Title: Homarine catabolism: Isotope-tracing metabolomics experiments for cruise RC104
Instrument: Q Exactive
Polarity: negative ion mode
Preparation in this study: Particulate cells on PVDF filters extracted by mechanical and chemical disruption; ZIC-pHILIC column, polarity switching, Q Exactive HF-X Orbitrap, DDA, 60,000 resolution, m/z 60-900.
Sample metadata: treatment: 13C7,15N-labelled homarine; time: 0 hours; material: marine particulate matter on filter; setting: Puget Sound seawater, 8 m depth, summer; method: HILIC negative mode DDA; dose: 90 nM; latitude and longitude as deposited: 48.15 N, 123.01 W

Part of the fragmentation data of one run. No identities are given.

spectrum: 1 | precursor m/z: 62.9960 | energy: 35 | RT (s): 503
62.996,100.00
END

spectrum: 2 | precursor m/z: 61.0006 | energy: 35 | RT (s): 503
60.992,100.00
END

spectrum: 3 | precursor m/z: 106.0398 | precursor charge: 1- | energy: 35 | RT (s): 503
59.995,6.80
64.018,12.08
65.013,15.94
106.040,100.00
END

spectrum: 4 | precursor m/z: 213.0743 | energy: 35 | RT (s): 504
63.961,9.98
64.969,21.22
65.968,1.54
92.049,3.18
93.053,3.35
136.043,2.67
137.046,1.57
141.001,3.33
142.004,4.48
146.097,1.01
147.100,7.65
148.112,1.63
149.115,12.23
156.011,1.64
157.015,2.24
213.078,100.00
END

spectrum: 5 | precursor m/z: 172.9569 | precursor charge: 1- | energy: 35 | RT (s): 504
74.993,37.52
90.970,11.26
132.056,7.17
132.983,75.15
154.946,100.00
172.957,32.03
END

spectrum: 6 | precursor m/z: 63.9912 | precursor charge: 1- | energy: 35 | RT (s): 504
63.961,3.32
63.991,100.00
63.999,18.53
END

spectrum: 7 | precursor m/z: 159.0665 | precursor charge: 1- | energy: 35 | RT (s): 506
61.987,39.11
65.013,24.02
74.993,58.15
76.990,22.47
78.918,100.00
85.028,67.19
90.970,6.51
91.029,6.51
93.053,12.92
97.028,18.37
97.065,6.22
101.023,10.05
106.040,25.20
115.039,19.76
115.075,27.42
118.040,7.46
118.941,9.69
129.018,33.08
132.056,21.41
132.983,8.98
141.018,21.89
159.066,49.32
END

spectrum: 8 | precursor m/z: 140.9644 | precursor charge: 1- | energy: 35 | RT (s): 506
63.961,4.81
74.993,100.00
END

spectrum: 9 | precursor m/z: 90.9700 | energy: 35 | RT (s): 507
50.002,15.65
59.966,3.77
64.018,3.05
65.013,2.06
74.990,16.88
75.961,3.20
78.986,1.02
90.970,100.00
END

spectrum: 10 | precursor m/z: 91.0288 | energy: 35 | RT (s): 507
50.002,26.00
59.966,3.03
64.018,5.56
65.013,1.80
74.990,28.97
75.961,6.18
91.029,100.00
END

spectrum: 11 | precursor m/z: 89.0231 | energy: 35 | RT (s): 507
59.013,5.48
74.993,2.36
87.007,3.38
89.023,100.00
END

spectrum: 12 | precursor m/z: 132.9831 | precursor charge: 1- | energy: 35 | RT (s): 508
55.055,0.74
65.013,3.83
66.030,0.83
74.990,1.75
74.993,7.92
91.029,2.18
92.024,1.36
93.000,8.15
106.040,1.98
125.104,0.75
132.983,100.00
END

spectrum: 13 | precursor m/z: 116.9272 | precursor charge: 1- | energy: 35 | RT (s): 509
73.028,2.06
90.009,3.09
99.925,19.98
116.927,100.00
END

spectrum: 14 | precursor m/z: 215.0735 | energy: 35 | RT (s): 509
65.957,9.88
65.965,1.36
66.965,22.08
74.993,2.43
92.049,2.65
93.053,4.61
132.983,2.31
138.039,2.25
139.042,1.74
142.996,3.30
144.000,5.51
144.008,5.32
147.100,8.33
148.961,11.36
149.115,14.32
158.007,1.90
159.011,1.70
171.019,1.32
172.004,1.07
174.940,2.50
192.951,1.20
215.074,100.00
END

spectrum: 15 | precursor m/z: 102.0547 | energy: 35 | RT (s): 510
56.055,4.05
61.987,10.85
63.895,4.24
73.028,80.96
74.993,12.13
75.993,8.50
102.055,100.00
END

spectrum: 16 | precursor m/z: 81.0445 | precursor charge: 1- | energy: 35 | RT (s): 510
64.018,4.95
65.013,19.93
81.045,100.00
END

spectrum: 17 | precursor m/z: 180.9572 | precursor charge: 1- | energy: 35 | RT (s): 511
74.993,100.00
140.965,44.46
158.975,15.43
END

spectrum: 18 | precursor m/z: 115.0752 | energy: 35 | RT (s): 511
52.073,3.95
61.072,4.64
66.092,4.03
71.013,13.27
71.049,8.51
73.039,15.38
74.993,28.98
97.930,8.63
115.075,100.00
END

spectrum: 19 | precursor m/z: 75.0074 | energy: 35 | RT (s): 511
59.966,100.00
END

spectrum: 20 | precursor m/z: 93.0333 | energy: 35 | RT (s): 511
52.930,0.68
65.013,2.80
65.038,1.60
65.997,1.16
66.017,0.89
73.010,4.03
74.990,2.41
86.035,0.62
93.033,100.00
END

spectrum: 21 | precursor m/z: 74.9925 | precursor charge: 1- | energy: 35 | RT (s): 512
59.966,0.96
74.993,100.00
END

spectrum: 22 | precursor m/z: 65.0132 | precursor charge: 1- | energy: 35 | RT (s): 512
58.064,0.54
65.013,100.00
END

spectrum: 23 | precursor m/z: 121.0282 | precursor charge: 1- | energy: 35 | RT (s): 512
65.997,68.02
66.899,14.79
78.974,15.00
93.033,80.24
94.029,21.85
94.992,32.40
121.028,100.00
END

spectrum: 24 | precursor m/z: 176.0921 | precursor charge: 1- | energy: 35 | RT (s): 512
59.035,10.39
76.990,19.04
78.918,59.77
82.040,15.42
82.065,78.66
108.044,10.93
114.055,11.89
134.035,16.77
134.071,25.46
135.982,30.18
136.039,31.86
136.939,32.42
144.065,12.88
149.962,17.55
150.958,16.81
153.966,13.44
176.092,100.00
END

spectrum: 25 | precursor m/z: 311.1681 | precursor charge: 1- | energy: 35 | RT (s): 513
61.987,2.57
63.885,2.53
65.067,2.45
74.993,2.67
103.997,2.58
183.011,15.83
184.020,2.90
209.950,2.69
299.040,2.67
311.169,100.00
END

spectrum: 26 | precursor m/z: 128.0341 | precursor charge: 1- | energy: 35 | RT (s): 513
68.992,1.00
79.956,2.05
82.029,3.24
128.034,100.00
END

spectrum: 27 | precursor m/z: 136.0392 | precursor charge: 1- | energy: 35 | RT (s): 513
63.961,41.83
65.997,34.42
73.876,46.28
77.964,52.09
79.098,31.90
92.049,65.95
93.044,66.63
96.032,44.44
118.040,45.30
136.039,100.00
END

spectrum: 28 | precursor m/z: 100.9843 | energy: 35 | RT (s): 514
56.919,9.42
56.995,27.41
58.029,17.42
60.992,14.58
74.993,100.00
98.990,7.76
END

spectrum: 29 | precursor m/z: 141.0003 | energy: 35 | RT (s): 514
63.961,5.08
74.993,100.00
141.001,4.31
END

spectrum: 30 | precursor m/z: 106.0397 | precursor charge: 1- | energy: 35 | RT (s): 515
59.995,6.40
64.018,10.72
65.013,13.05
70.049,0.63
79.029,0.78
106.040,100.00
END

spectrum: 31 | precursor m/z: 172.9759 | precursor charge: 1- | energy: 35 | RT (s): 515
74.993,47.88
90.970,13.31
91.029,4.47
128.034,6.04
132.056,10.42
132.983,94.87
154.946,100.00
172.976,89.26
END

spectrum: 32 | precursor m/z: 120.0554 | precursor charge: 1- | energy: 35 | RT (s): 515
61.987,12.18
65.013,4.21
79.029,2.83
90.968,1.52
105.032,1.49
110.112,1.71
120.056,100.00
END

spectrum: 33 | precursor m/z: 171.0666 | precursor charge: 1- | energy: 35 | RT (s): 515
65.013,32.15
79.051,4.47
79.054,4.38
79.085,4.10
80.915,6.49
81.045,6.69
89.013,15.97
96.959,65.04
97.039,4.77
98.073,5.23
105.045,20.29
106.040,5.08
117.045,5.24
127.075,18.80
129.045,6.56
130.040,15.78
132.102,4.91
144.056,35.03
171.067,100.00
END

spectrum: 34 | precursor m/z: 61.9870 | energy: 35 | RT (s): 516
61.987,100.00
61.995,15.87
END

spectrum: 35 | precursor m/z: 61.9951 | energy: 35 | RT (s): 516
61.987,100.00
61.995,16.05
END

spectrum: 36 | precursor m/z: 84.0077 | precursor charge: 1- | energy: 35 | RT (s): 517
57.033,100.00
END

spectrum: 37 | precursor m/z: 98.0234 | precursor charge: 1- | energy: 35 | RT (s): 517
51.981,3.66
70.029,4.42
77.953,3.53
79.028,3.96
80.941,3.22
98.024,100.00
END

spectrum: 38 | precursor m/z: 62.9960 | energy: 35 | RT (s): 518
60.992,0.54
62.996,100.00
END

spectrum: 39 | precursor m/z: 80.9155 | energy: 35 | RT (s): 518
65.013,0.51
80.916,100.00
END

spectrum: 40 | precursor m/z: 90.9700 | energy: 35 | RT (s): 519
50.002,10.96
50.999,0.67
59.966,2.10
61.052,0.71
61.912,0.76
64.018,2.41
74.990,15.31
75.961,1.48
82.102,0.73
90.970,100.00
END

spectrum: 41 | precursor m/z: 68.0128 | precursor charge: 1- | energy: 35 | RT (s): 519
50.002,39.48
65.997,4.79
68.013,100.00
END

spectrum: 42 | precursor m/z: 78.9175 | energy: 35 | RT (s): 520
78.918,100.00
END

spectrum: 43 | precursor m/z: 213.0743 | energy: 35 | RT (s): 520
63.961,10.01
64.969,22.07
65.968,1.55
66.965,1.03
92.049,3.37
93.053,3.84
136.043,2.34
137.046,1.55
141.001,3.62
142.004,5.17
146.096,0.98
147.100,7.82
148.112,1.35
149.116,12.60
156.012,1.19
157.015,2.33
213.078,100.00
END

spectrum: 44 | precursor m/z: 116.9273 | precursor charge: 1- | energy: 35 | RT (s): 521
73.028,2.14
90.008,3.99
99.925,18.75
116.927,100.00
END

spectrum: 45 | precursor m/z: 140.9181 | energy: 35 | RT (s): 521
63.961,4.82
74.993,100.00
78.918,7.13
END

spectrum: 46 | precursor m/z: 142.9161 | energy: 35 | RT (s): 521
74.993,6.91
76.990,100.00
80.916,50.10
99.925,23.40
END

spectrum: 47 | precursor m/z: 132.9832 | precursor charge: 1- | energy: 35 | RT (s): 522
65.013,3.23
66.009,1.65
72.886,0.97
74.990,0.94
74.993,6.88
91.029,2.77
92.032,1.21
93.000,10.36
106.040,2.61
109.100,0.83
109.864,0.90
132.983,100.00
END

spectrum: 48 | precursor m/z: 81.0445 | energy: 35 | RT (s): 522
80.916,100.00
81.045,0.64
END

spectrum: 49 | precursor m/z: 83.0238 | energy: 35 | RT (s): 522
58.922,0.63
65.013,0.79
66.958,4.02
74.899,0.54
83.024,100.00
END

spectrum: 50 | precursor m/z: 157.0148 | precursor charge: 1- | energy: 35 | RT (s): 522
65.013,5.01
74.993,28.10
78.972,5.02
79.980,6.21
90.970,66.21
92.049,15.59
93.053,62.45
115.029,4.27
130.040,16.89
133.984,10.42
157.015,100.00
END

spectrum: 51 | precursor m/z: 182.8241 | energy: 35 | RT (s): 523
78.918,56.25
80.916,57.52
182.824,100.00
END

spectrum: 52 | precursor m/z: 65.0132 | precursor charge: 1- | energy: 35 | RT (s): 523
57.947,0.59
65.013,100.00
END

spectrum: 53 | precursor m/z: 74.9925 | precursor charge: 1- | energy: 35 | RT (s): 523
59.966,0.90
74.993,100.00
END

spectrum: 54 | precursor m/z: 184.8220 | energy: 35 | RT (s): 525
80.916,100.00
184.822,88.53
END

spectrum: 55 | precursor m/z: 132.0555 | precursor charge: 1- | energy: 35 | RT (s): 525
50.002,4.21
64.018,5.66
65.013,11.52
67.029,71.58
74.993,6.93
77.013,4.36
81.045,18.13
91.029,100.00
93.000,9.06
105.045,35.23
132.056,96.63
END

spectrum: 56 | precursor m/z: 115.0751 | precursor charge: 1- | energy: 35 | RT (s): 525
56.035,3.74
65.007,3.94
71.013,10.53
71.049,11.07
73.040,13.55
73.052,4.55
74.993,15.31
115.075,100.00
END

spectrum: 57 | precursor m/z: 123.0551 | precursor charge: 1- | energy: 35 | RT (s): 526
51.001,6.79
58.029,23.56
60.992,11.74
64.018,15.78
65.013,10.44
81.045,100.00
82.029,36.89
88.981,7.14
123.055,86.62
END

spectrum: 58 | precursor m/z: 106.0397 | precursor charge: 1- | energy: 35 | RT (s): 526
59.995,4.38
64.018,11.45
65.013,14.75
87.871,0.60
106.040,100.00
END

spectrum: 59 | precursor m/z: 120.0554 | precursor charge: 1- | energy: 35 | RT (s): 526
61.987,3.54
79.029,5.35
80.916,14.27
85.925,2.28
93.044,2.15
120.056,100.00
END

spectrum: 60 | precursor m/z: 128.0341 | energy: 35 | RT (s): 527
79.956,2.15
82.028,1.82
104.050,1.55
128.034,100.00
END
